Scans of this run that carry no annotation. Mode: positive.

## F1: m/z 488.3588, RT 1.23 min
488.3640 100
471.3312 57
428.0740 13
359.2108 29
294.2487 3
277.2175 9
251.2479 4
233.1922 2
226.0960 5
195.0351 5
177.1121 6
148.8888 5
133.0849 4
121.0670 5
119.0516 2
89.0622 5
59.0674 2
57.0756 2

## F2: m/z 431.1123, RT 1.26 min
431.1064 10
389.9565 4
373.0565 8
252.9695 4
237.0835 100
195.0358 64
152.9876 5
134.9796 6
116.9675 21

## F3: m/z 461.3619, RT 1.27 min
461.3591 100
443.3468 26
426.1584 13
401.1559 8
355.2251 15
330.0106 4
267.1793 7
252.9874 13
251.9676 16
195.0347 18
177.0813 3
151.0700 7
147.1351 10
116.9659 22

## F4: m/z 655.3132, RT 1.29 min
655.3220 100
611.2100 6
599.2462 19
573.1396 2
543.2085 4
543.1900 28
505.1425 4
369.1832 10
195.0398 4

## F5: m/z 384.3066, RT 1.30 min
384.3100 100
367.2698 19
343.2323 5
326.9578 5
326.2389 5
326.2246 9
324.2171 7
306.1966 5
198.1281 5
177.1122 5
176.1159 4
149.0267 2
147.1163 6
120.0686 3
100.1186 8
81.0714 10
59.0681 3
59.0540 4

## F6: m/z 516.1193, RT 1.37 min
516.1191 54
481.1108 9
481.0816 80
465.0818 11
465.0508 100
455.1876 23
421.0493 19
414.9528 20
405.0233 12
403.0320 66
388.9799 14
387.0016 33
342.9992 13
326.9675 20
256.9637 13
197.0774 40
195.0395 9
135.0615 36

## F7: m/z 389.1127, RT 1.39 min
371.0546 19
297.0823 10
281.0510 21
223.0635 26
207.0320 25
195.0359 100
149.0446 7
134.9789 4
116.9684 32

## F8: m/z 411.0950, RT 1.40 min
411.0935 100
217.0178 72

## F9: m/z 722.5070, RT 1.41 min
722.5046 100
705.5116 1
705.4866 17
704.4236 3
664.3351 2
662.3587 1
662.2099 3
335.2583 2
291.2371 1
265.1646 1
184.0874 1
184.0722 5
177.1110 4
133.0919 3
124.9992 1
89.0602 1

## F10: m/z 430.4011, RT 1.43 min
415.2456 10
412.3174 15
311.1260 13
236.1243 11
195.0344 28
149.1173 3
59.0652 100

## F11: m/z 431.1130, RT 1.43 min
371.0053 4
237.0825 100
195.0363 53
134.9800 5
116.9674 17

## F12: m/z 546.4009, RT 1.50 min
546.4000 100
529.3724 38
511.1841 3
511.1059 2
433.0799 3
433.0577 3
426.1608 9
425.1526 3
403.2328 11
318.1816 25
317.1784 20
291.2321 6
247.2082 7
184.0735 22
177.1123 5
165.0916 3
133.0879 4
89.0617 3

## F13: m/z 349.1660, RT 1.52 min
308.1909 20
307.9752 4
307.1538 9
286.8875 22
285.1736 24
267.1631 100
149.0250 6
74.0627 3

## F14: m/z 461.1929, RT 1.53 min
461.1935 30
444.1190 19
426.1138 100
400.9578 83
366.0793 62
330.0232 25
330.0111 13
270.0111 15
268.9829 15
267.9995 8
251.9719 29
232.9819 42
59.0696 21

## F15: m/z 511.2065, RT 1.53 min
511.2068 100
476.1346 2
453.1196 4
451.1306 5
451.0186 9
450.9827 5
391.0141 1
390.9752 12
317.1782 22
250.9888 3
233.0021 6
232.9835 17
148.8907 2
146.8726 2

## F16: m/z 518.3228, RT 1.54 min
483.1604 11
477.1645 100
467.0526 11
459.2477 11
433.1531 69
405.0332 51
390.9904 97
326.9706 9

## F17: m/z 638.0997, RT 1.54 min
638.1075 50
603.1013 8
603.0594 54
587.0319 100
526.9923 4
525.0186 98
508.9923 9
464.9796 23
448.9465 25
446.9672 21
386.9286 12

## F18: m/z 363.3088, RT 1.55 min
345.3029 9
345.2610 52
317.2142 25
303.2371 24
242.9521 36
232.9853 7
195.1324 20
195.1216 39
195.0341 100
169.0962 6
133.0831 16
127.0864 11
121.1030 10
116.9729 5
116.9669 38
115.0587 15
59.0646 68
57.0792 11

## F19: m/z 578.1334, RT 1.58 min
578.1335 36
543.1226 9
543.0983 29
543.0510 6
527.0646 17
527.0170 9
465.0492 100
464.9960 3
451.0168 4
450.9947 9
449.0188 12
449.0005 5
448.9627 3
405.0154 8
388.9838 38
387.0036 25
197.0776 20
135.0616 11

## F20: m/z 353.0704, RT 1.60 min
353.0731 72
325.0393 11
293.1772 87
293.0409 25
293.0055 100
292.2766 11
285.0055 21
280.9551 11
268.9774 41
266.9991 42
250.9700 17
232.9817 82
148.8903 19
146.8737 13
127.0915 10

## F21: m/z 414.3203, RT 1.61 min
414.3142 100
397.2952 52
366.3050 27
354.2069 18
346.0511 10
330.0117 14
312.1863 9
294.1829 85
293.1774 37
271.1535 34
267.9976 13
266.9995 9
251.9733 11
247.2031 7
232.9846 8
150.0575 31
133.0312 7
121.0638 9

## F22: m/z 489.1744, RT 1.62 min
429.0902 21
429.0136 72
427.2236 10
367.1380 19
294.9973 100
234.9883 61
233.9941 23
217.0158 29
195.0348 70
148.8859 12

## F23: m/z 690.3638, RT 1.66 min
690.3626 24
646.4098 24
630.3976 19
629.3968 4
588.3654 4
496.3418 100
478.3312 4
184.0728 10

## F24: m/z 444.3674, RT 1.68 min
444.3684 100
427.1171 8
85.0320 10

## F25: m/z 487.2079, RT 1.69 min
487.2067 100
445.0267 8
427.0127 35
341.0209 2
324.9083 10
293.1825 6
268.9991 1
250.9912 7
232.9845 44
232.2515 2
190.9441 2
148.8884 6
146.8748 5

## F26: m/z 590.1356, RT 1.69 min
590.1384 21
555.0958 14
539.0661 9
495.0662 5
481.0729 4
477.0529 100
465.0415 4
462.9979 8
417.0188 19
400.9845 51
388.9792 9
384.9457 7
344.9775 3
329.0118 3
326.9649 16
201.0381 3
197.0778 5
135.0618 19

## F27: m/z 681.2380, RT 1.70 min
681.2371 70
621.0405 25
603.0283 8
445.0332 8
427.0110 100
324.9102 8
232.9828 5

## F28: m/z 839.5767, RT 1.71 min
839.5740 100
821.4042 3
821.3173 2
781.4792 2
779.4317 3
779.3856 38
779.3066 9
779.1971 4
687.5070 2
585.1939 1
585.1719 8
467.6622 1
195.0369 3

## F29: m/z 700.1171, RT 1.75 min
700.1119 90
665.0739 81
649.0974 7
649.0450 100
649.0057 11
640.1241 15
638.0844 4
605.0405 23
597.9510 8
589.0237 25
587.0586 12
587.0351 97
571.0013 27
528.9758 4
526.9961 42
510.9640 48
508.9789 8
448.9442 36

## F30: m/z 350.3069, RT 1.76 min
333.3008 100
332.2472 3
315.2683 3
235.2070 4
151.0971 30
89.0613 7
85.1039 6
71.0876 7
57.0731 9

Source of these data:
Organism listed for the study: Homo sapiens/Rattus norvegicus
Method: QTOF positive mode
Study: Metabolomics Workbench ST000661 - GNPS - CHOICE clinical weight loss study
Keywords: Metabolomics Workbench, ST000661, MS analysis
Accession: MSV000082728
